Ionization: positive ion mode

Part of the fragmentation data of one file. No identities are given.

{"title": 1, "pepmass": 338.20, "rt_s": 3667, "ions": {"338.2000": 100, "321.1537": 50}}
